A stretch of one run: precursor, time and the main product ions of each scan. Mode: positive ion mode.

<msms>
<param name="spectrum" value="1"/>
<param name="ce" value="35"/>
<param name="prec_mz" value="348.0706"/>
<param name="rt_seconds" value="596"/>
<mz>119.121 136.099</mz>
<intensity>48 1000</intensity>
</msms>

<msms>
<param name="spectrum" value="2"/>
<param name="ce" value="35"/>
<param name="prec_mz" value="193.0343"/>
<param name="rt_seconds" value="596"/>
<mz>58.981 117.080 147.076 149.009 151.114 152.030 157.070 165.175 174.944</mz>
<intensity>11 12 80 20 11 51 23 23 1000</intensity>
</msms>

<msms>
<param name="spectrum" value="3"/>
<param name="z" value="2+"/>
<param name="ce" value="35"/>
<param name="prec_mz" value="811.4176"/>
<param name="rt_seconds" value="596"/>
<mz>308.291 439.183 538.457 665.797 666.485 671.468 680.229 681.001 722.769 723.436 727.692 728.334 736.756 737.468 788.463 793.302 794.103 802.174 995.332 1065.411 1066.405 1067.481 1164.383 1165.493 1166.464 1221.503 1222.532 1223.500</mz>
<intensity>29 18 31 23 165 26 529 190 125 53 26 35 1000 329 240 52 90 41 40 52 57 20 89 181 74 26 72 28</intensity>
</msms>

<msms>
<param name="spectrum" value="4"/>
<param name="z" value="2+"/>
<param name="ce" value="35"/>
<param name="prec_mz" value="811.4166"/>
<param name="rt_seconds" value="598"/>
<mz>308.374 456.181 665.838 666.544 679.824 680.455 681.417 722.960 728.512 736.756 737.407 788.512 789.496 793.284 794.054 802.126 994.401 995.482 1065.568 1066.496 1067.530 1164.482 1165.495 1166.554 1221.665 1222.542 1223.650 1359.663</mz>
<intensity>30 34 60 199 122 670 71 202 58 1000 563 341 34 46 89 74 37 57 56 113 44 107 263 52 48 101 34 25</intensity>
</msms>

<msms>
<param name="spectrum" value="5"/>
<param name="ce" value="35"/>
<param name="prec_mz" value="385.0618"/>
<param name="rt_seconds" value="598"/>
<mz>128.918 139.016 147.001 169.084 175.065 192.953 222.931 237.021 270.810 278.918 288.770 295.054 316.043 316.986 337.266 366.786 367.389 375.934</mz>
<intensity>76 101 57 18 446 1000 20 22 26 28 23 17 14 41 35 21 29 60</intensity>
</msms>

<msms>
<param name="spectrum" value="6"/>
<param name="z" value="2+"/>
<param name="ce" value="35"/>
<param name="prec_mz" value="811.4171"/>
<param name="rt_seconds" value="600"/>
<mz>308.264 439.245 666.207 666.976 679.784 680.484 681.428 722.979 727.842 728.649 736.904 738.013 764.483 788.415 793.763 794.606 802.437 994.581 995.514 1065.352 1066.411 1137.678 1164.502 1165.492 1166.583 1221.324 1222.433 1223.534</mz>
<intensity>25 21 128 75 93 471 36 154 54 38 1000 58 22 250 74 21 26 20 34 30 46 19 68 183 49 29 85 23</intensity>
</msms>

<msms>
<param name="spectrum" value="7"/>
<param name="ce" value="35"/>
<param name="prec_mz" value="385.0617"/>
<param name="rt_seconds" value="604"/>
<mz>129.020 139.080 147.114 156.913 174.895 192.934 205.017 271.278 322.936 339.205 367.259</mz>
<intensity>222 123 145 55 654 1000 14 29 19 12 39</intensity>
</msms>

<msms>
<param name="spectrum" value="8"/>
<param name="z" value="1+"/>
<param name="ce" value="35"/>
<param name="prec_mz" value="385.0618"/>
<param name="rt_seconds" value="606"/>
<mz>129.139 139.089 147.124 156.899 175.090 193.024 238.140 353.389 367.150 370.245</mz>
<intensity>137 70 88 131 539 1000 11 33 62 20</intensity>
</msms>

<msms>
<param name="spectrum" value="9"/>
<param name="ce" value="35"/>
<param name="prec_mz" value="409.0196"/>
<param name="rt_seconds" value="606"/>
<mz>275.059 318.986 345.017 346.954 362.965 373.000 390.947</mz>
<intensity>28 123 16 89 67 33 1000</intensity>
</msms>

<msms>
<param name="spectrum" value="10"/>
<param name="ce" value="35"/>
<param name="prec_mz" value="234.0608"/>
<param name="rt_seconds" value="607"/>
<mz>86.111 105.003 109.087 138.960 145.146 147.141 148.175 160.061 165.099 165.947 168.047 174.142 178.128 180.081 182.215 188.086 190.142 192.021 199.180 201.994 206.094 216.161 217.236</mz>
<intensity>192 69 88 126 104 44 133 68 63 184 88 460 194 80 48 165 395 144 36 73 203 1000 122</intensity>
</msms>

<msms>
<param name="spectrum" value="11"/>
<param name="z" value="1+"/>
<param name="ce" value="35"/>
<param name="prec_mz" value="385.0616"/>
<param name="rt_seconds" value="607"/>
<mz>129.126 139.088 147.036 157.070 175.062 192.957 259.170 324.873 366.734</mz>
<intensity>160 99 115 70 472 1000 14 23 14</intensity>
</msms>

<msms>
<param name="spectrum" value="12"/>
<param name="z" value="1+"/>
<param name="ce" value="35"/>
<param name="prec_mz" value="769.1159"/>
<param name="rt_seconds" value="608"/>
<mz>655.510</mz>
<intensity>1000</intensity>
</msms>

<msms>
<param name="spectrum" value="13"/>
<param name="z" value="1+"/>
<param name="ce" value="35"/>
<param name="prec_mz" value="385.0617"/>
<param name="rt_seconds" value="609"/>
<mz>129.137 139.080 147.002 157.014 175.042 192.941 315.938 327.246 340.229 353.216 367.315</mz>
<intensity>214 103 102 82 524 1000 16 15 12 13 31</intensity>
</msms>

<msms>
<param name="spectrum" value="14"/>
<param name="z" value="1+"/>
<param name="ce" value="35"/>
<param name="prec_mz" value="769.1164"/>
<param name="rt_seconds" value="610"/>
<mz>456.453 558.918</mz>
<intensity>1000 497</intensity>
</msms>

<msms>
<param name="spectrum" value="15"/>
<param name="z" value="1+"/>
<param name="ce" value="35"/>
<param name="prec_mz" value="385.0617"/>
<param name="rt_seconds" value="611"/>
<mz>129.088 139.081 147.079 157.043 174.953 193.020 252.943 297.129 343.344 367.144</mz>
<intensity>229 79 56 86 425 1000 15 10 10 21</intensity>
</msms>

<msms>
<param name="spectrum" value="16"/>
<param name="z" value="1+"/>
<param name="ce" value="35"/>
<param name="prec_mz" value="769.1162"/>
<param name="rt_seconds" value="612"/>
<mz>322.310 515.439 606.996 624.993 751.872</mz>
<intensity>325 317 181 662 1000</intensity>
</msms>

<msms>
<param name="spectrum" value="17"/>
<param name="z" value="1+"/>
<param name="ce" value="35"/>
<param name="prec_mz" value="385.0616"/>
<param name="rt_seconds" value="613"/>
<mz>129.127 139.076 147.080 157.042 174.979 176.016 193.097 234.257 270.073 287.237 312.897 316.298 316.994 324.049 338.704 340.189 341.160 367.207</mz>
<intensity>155 217 81 54 762 15 1000 12 11 22 14 24 21 37 17 21 63 77</intensity>
</msms>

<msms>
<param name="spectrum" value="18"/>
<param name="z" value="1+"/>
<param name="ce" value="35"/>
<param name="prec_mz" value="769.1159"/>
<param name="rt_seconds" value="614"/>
<mz>656.301 746.964</mz>
<intensity>506 1000</intensity>
</msms>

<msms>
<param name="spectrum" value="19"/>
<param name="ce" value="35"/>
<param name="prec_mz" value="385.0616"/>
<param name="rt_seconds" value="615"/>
<mz>129.148 139.175 147.059 156.993 171.164 174.874 191.032 192.950 239.128 247.749 250.737 264.916 280.803 284.349 310.297 314.294 316.070 316.787 322.935 343.187 349.110 365.064 366.671 367.313 368.084 375.749</mz>
<intensity>122 25 153 24 25 470 14 1000 12 15 21 67 43 22 25 23 57 11 20 48 29 64 80 46 19 65</intensity>
</msms>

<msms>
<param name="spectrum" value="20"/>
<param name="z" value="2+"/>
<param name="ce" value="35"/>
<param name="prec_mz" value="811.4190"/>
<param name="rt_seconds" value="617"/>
<mz>308.257 456.367 538.245 666.376 671.777 679.894 680.583 682.190 722.936 727.746 728.469 736.780 737.491 788.364 789.078 793.635 802.281 994.347 995.448 1065.456 1066.564 1067.491 1164.471 1165.488 1166.519 1221.605 1222.597 1223.567</mz>
<intensity>28 23 18 177 22 159 496 20 178 19 54 1000 351 232 71 94 42 23 34 42 70 19 86 174 66 43 85 23</intensity>
</msms>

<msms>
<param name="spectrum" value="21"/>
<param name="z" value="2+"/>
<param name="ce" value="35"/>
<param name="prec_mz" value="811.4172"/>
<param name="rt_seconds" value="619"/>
<mz>456.255 666.263 667.011 679.879 680.488 681.345 714.414 722.794 723.419 728.104 729.113 736.307 736.978 737.921 788.490 793.425 794.158 802.208 995.342 1065.442 1066.436 1164.535 1165.558 1166.514 1167.563 1221.649 1222.582 1223.664</mz>
<intensity>36 101 42 153 418 40 17 135 54 64 20 99 1000 81 243 49 45 34 42 44 68 73 153 50 21 27 61 26</intensity>
</msms>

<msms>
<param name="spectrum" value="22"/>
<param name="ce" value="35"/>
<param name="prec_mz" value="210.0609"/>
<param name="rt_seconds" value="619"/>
<mz>174.981 192.920</mz>
<intensity>53 1000</intensity>
</msms>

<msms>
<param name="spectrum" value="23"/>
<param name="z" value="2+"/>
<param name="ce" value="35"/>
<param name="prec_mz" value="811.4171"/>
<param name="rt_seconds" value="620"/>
<mz>308.284 421.339 538.471 665.778 666.497 680.246 681.036 722.973 728.011 728.669 736.734 737.390 764.595 788.478 793.356 794.049 794.932 802.198 994.508 995.391 1065.484 1066.437 1164.539 1165.451 1166.535 1221.482 1222.553 1223.614</mz>
<intensity>22 18 17 48 153 560 192 154 40 26 1000 414 17 254 45 116 26 28 40 47 44 66 121 180 64 38 112 40</intensity>
</msms>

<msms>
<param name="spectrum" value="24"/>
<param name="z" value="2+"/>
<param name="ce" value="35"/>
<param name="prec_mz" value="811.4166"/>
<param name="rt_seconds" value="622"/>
<mz>308.246 456.364 666.220 667.124 671.598 680.254 681.094 722.950 728.214 736.945 737.891 788.564 789.395 793.240 793.850 794.563 802.140 994.354 995.376 1065.436 1066.493 1164.480 1165.478 1166.450 1221.658 1222.545 1223.611 1359.474</mz>
<intensity>21 18 65 39 29 422 81 140 40 1000 42 168 25 29 59 22 44 20 27 36 62 56 145 43 31 65 30 20</intensity>
</msms>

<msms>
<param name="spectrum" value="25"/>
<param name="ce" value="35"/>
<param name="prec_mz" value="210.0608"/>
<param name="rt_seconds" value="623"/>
<mz>175.065 192.915</mz>
<intensity>56 1000</intensity>
</msms>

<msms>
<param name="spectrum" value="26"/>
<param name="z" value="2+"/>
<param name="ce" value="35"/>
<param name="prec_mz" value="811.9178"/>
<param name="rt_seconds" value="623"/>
<mz>308.231 666.136 666.802 667.470 672.172 680.162 680.949 723.253 723.943 728.778 736.795 737.549 789.003 789.931 794.127 794.888 802.567 995.379 1066.524 1067.444 1164.487 1165.549 1166.537 1167.540 1221.457 1222.495 1223.601 1224.628</mz>
<intensity>34 57 80 25 46 255 469 165 34 54 431 1000 228 23 115 23 48 32 55 71 73 145 179 34 33 44 68 36</intensity>
</msms>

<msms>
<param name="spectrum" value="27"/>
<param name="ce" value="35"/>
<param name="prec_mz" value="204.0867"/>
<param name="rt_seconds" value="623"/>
<mz>84.103 85.082 126.155 138.079 144.103 150.170 156.127 158.207 162.058 163.074 168.016 172.106 174.035 176.001 177.101 180.873 186.183 189.197 194.923</mz>
<intensity>22 19 433 181 119 72 321 22 153 523 1000 590 59 65 24 308 753 27 186</intensity>
</msms>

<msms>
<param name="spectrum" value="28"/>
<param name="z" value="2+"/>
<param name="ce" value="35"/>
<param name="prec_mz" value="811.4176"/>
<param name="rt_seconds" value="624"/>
<mz>308.186 538.302 666.293 666.926 680.367 681.382 722.807 723.585 728.045 736.482 737.098 781.593 788.511 789.407 793.773 794.658 802.180 994.471 995.477 1065.467 1066.530 1067.508 1164.541 1165.527 1166.562 1221.536 1222.536 1223.594</mz>
<intensity>22 22 109 44 546 41 123 51 80 209 1000 16 171 19 98 23 29 17 25 34 75 21 88 167 59 35 80 36</intensity>
</msms>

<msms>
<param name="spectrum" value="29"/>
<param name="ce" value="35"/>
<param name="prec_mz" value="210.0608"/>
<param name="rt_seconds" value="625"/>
<mz>174.964 192.949</mz>
<intensity>49 1000</intensity>
</msms>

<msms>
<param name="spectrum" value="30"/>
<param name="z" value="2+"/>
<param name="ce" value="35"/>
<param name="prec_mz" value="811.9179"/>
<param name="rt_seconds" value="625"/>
<mz>308.226 439.070 666.139 667.015 680.288 681.022 722.957 723.597 728.325 729.052 736.775 737.545 788.973 794.165 795.089 802.651 995.442 996.332 1065.419 1066.432 1067.376 1164.481 1165.472 1166.484 1221.494 1222.616 1223.545 1224.561</mz>
<intensity>23 23 71 132 284 374 105 115 31 38 423 1000 222 92 26 36 32 25 25 42 47 41 109 166 29 48 58 24</intensity>
</msms>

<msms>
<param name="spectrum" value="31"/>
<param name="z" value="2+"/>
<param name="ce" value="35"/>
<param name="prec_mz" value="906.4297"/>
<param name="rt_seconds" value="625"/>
<mz>746.126</mz>
<intensity>1000</intensity>
</msms>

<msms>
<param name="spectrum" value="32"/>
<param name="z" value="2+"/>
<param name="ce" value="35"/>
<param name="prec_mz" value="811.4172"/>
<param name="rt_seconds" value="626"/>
<mz>308.224 456.253 555.256 666.174 666.912 680.226 681.014 723.043 727.742 728.567 736.423 737.026 737.897 788.581 793.605 794.357 802.195 995.444 1065.439 1066.521 1067.528 1137.413 1164.552 1165.508 1166.579 1221.433 1222.540 1223.514</mz>
<intensity>22 20 19 148 44 441 125 183 26 37 228 1000 68 232 108 32 49 52 51 84 20 20 94 185 54 32 96 34</intensity>
</msms>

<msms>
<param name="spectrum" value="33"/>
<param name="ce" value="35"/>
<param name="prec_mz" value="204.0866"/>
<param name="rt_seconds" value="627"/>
<mz>96.117 97.077 98.071 109.142 110.133 114.135 126.099 127.136 138.064 144.094 145.089 147.018 150.111 156.033 158.145 163.120 163.925 168.014 171.996 176.199 177.142 180.942 186.079 189.226 191.911 194.890</mz>
<intensity>179 56 15 14 29 580 472 41 193 135 20 13 65 275 14 758 12 1000 345 28 17 269 677 55 32 71</intensity>
</msms>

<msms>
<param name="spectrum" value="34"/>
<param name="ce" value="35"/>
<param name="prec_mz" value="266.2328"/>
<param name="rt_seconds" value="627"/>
<mz>119.148 138.127 146.833 159.950 166.062 167.168 174.049 178.198 195.248 202.083 203.251 206.182 207.213 220.100 221.091 221.980 223.104 225.052 235.120 238.051 239.083 249.047 250.906 256.953</mz>
<intensity>31 24 21 11 88 47 101 11 108 563 51 23 20 71 28 16 76 84 13 1000 72 45 38 28</intensity>
</msms>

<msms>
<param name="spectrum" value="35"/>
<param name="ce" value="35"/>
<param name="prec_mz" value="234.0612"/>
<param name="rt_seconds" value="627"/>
<mz>95.112 108.905 118.144 122.114 148.179 158.043 170.033 172.118 177.138 181.988 189.083 190.082 190.926 192.165 193.057 198.101 205.162 206.103 207.816 216.119 217.218 218.140</mz>
<intensity>41 112 53 34 36 55 23 38 102 36 136 633 88 167 511 178 133 422 58 1000 137 140</intensity>
</msms>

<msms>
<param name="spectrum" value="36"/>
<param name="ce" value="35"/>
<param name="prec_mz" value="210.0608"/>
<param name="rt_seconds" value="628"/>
<mz>175.006 192.964</mz>
<intensity>52 1000</intensity>
</msms>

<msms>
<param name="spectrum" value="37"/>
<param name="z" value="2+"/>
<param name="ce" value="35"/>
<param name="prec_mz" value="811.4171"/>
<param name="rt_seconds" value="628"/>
<mz>308.265 456.180 665.989 666.694 680.216 680.937 723.027 728.087 736.718 737.392 737.996 780.211 788.537 793.654 794.390 802.048 994.480 995.350 996.409 1065.427 1066.385 1067.478 1164.464 1165.465 1166.398 1221.364 1222.482 1223.646</mz>
<intensity>39 19 61 155 570 224 230 74 1000 370 59 20 280 126 36 41 34 27 17 56 80 27 99 221 98 29 109 31</intensity>
</msms>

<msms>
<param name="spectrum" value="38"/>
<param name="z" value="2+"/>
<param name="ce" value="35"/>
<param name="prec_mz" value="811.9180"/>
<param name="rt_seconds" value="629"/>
<mz>308.177 456.324 666.181 667.006 680.183 680.938 682.112 722.673 723.446 728.080 729.031 736.616 737.440 738.371 788.992 793.843 794.529 802.383 995.615 996.544 1066.437 1067.520 1164.462 1165.459 1166.478 1167.575 1222.403 1223.616</mz>
<intensity>30 22 40 130 229 445 23 51 91 50 53 269 1000 47 258 56 51 32 34 26 48 59 47 95 173 41 48 60</intensity>
</msms>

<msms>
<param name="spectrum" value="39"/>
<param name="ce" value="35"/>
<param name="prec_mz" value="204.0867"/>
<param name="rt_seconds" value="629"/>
<mz>96.073 108.137 114.034 120.160 126.047 127.088 132.154 138.042 144.163 145.010 150.110 156.083 158.162 162.098 162.986 166.071 168.057 172.146 172.877 176.125 180.887 183.109 186.125 189.118 189.963 195.079</mz>
<intensity>224 31 632 10 518 52 14 214 111 31 72 322 13 176 1000 16 979 203 14 32 281 15 698 17 11 73</intensity>
</msms>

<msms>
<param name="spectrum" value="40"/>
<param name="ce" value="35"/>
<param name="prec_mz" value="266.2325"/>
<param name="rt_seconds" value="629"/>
<mz>119.080 132.144 138.112 144.154 149.933 162.056 164.207 166.058 167.058 174.161 174.984 178.174 193.158 195.251 201.994 203.082 207.180 210.011 222.142 225.247 238.085 239.092 248.144 249.136 251.081 257.261 258.187</mz>
<intensity>49 12 37 12 11 13 13 209 68 105 25 13 11 44 607 91 15 35 53 26 1000 66 162 146 51 23 29</intensity>
</msms>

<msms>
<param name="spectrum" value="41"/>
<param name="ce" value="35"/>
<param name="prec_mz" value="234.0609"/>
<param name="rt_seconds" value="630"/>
<mz>127.852 133.057 147.044 147.930 150.009 154.059 155.967 161.204 163.134 163.916 169.031 171.094 171.899 176.025 178.058 190.106 191.903 192.896 198.170 202.091 203.848 206.112 210.892 213.250 216.201 217.163 219.016 225.177</mz>
<intensity>86 92 128 65 105 40 68 64 574 169 76 65 109 37 245 344 310 1000 40 27 43 363 178 274 748 47 78 456</intensity>
</msms>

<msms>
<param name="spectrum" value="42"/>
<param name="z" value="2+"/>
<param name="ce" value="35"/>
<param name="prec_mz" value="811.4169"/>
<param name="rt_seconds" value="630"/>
<mz>308.232 309.318 538.284 657.535 666.393 679.913 680.604 723.029 727.633 728.586 736.814 737.556 788.557 789.441 793.320 794.101 802.149 994.388 995.606 1065.459 1066.447 1067.616 1164.455 1165.525 1166.552 1221.443 1222.530 1223.498</mz>
<intensity>20 18 19 17 183 169 484 173 26 44 1000 368 219 19 39 90 43 17 45 38 75 24 67 184 54 27 79 36</intensity>
</msms>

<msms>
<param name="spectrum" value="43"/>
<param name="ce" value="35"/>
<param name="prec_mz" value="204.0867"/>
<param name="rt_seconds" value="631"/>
<mz>68.102 84.060 85.089 96.044 97.060 114.150 126.066 127.163 144.101 145.009 150.171 156.050 159.993 162.168 163.052 168.118 172.050 173.950 176.096 177.205 180.950 186.052 194.904</mz>
<intensity>15 11 12 144 38 523 437 31 120 15 92 279 10 153 684 1000 132 14 24 19 243 623 45</intensity>
</msms>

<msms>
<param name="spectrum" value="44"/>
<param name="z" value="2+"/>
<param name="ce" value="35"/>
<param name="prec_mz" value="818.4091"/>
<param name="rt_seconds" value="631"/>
<mz>472.335 665.696 666.307 679.788 680.391 687.884 722.653 727.944 735.484 736.250 736.910 744.558 777.800 778.427 786.578 800.748 801.348 801.994 808.320 994.496 1065.350 1066.545 1136.435 1164.432 1165.542 1221.399 1222.417 1358.495</mz>
<intensity>70 84 64 340 213 57 183 75 46 383 355 135 426 222 1000 93 81 56 56 89 187 107 34 350 168 140 88 41</intensity>
</msms>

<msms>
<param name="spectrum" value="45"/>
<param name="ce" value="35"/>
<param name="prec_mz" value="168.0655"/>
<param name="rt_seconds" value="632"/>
<mz>58.998 72.088 76.970 95.071 97.054 98.104 109.087 110.098 114.045 122.129 126.114 127.098 134.928 136.145 139.082 140.073 144.997 150.015 151.076</mz>
<intensity>11 221 14 52 34 74 479 64 21 55 500 307 43 40 41 265 365 1000 158</intensity>
</msms>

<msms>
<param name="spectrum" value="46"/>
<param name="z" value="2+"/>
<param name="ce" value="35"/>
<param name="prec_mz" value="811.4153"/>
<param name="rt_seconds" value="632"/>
<mz>308.265 457.281 538.228 665.896 666.507 667.396 680.229 680.972 722.954 728.073 736.803 737.532 788.463 793.516 794.398 802.064 994.513 995.498 996.518 1065.393 1066.436 1067.521 1164.484 1165.517 1166.459 1221.497 1222.536 1223.581</mz>
<intensity>31 16 17 39 142 16 450 169 170 53 1000 262 216 70 30 32 17 41 19 22 65 31 70 195 70 31 80 23</intensity>
</msms>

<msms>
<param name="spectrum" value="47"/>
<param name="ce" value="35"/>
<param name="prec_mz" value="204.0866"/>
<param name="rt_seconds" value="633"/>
<mz>68.023 84.031 96.102 97.096 98.054 108.119 114.058 124.104 126.061 127.080 138.124 140.153 144.056 145.108 150.140 156.047 158.060 159.168 163.110 168.032 172.155 176.029 177.188 180.908 183.062 186.063 187.067</mz>
<intensity>20 29 170 78 28 27 559 18 509 32 268 11 106 19 76 370 39 12 797 1000 127 44 18 213 33 689 11</intensity>
</msms>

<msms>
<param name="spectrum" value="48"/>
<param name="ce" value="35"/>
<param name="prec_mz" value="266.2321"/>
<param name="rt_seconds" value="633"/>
<mz>137.058 162.156 166.119 167.077 174.062 174.953 195.116 197.074 200.124 202.097 203.111 205.064 209.214 220.058 220.927 222.110 223.001 234.776 237.964 238.940 248.288 249.232 250.234 251.096</mz>
<intensity>23 10 71 73 46 34 61 12 14 498 39 16 11 15 49 14 18 35 1000 43 155 54 24 18</intensity>
</msms>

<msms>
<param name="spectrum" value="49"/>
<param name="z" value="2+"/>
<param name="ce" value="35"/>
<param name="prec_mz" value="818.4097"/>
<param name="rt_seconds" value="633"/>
<mz>308.185 415.208 472.316 571.388 642.361 666.111 679.842 680.476 687.928 722.276 722.997 727.580 736.275 736.911 744.368 777.961 786.294 786.973 801.141 994.445 1065.402 1066.402 1136.581 1164.474 1165.435 1221.530 1222.531 1358.583</mz>
<intensity>94 77 165 99 87 313 765 269 116 124 106 87 1000 350 211 898 876 803 205 167 255 146 95 812 389 272 159 112</intensity>
</msms>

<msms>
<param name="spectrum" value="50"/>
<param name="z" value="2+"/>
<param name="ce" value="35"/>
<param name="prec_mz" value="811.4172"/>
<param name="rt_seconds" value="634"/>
<mz>308.251 439.138 666.210 667.097 680.219 681.022 722.762 723.572 728.045 728.890 736.928 737.962 788.429 789.218 793.655 794.495 802.096 994.493 995.554 1065.415 1066.458 1164.551 1165.531 1166.598 1221.636 1222.469 1223.449 1359.682</mz>
<intensity>14 13 94 44 386 135 107 30 54 15 1000 38 157 40 76 26 30 20 34 39 60 65 115 36 24 64 26 13</intensity>
</msms>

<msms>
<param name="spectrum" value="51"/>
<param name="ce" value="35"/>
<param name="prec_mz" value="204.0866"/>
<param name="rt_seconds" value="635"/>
<mz>68.082 84.107 84.939 96.131 108.081 114.119 126.158 127.098 138.137 144.061 145.128 150.160 156.114 158.096 163.118 168.126 172.053 176.051 177.055 181.022 186.074 187.139 191.829 194.972</mz>
<intensity>20 30 14 144 14 498 437 36 212 75 27 66 202 30 672 1000 75 46 27 149 663 20 12 25</intensity>
</msms>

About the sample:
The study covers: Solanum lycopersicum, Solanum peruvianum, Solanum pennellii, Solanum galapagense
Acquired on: LTQ-FT (Thermo Fisher Scientific)
Sample: cultivar: LA1777; tissue: fruit; organism: Solanum habrochaites
Project: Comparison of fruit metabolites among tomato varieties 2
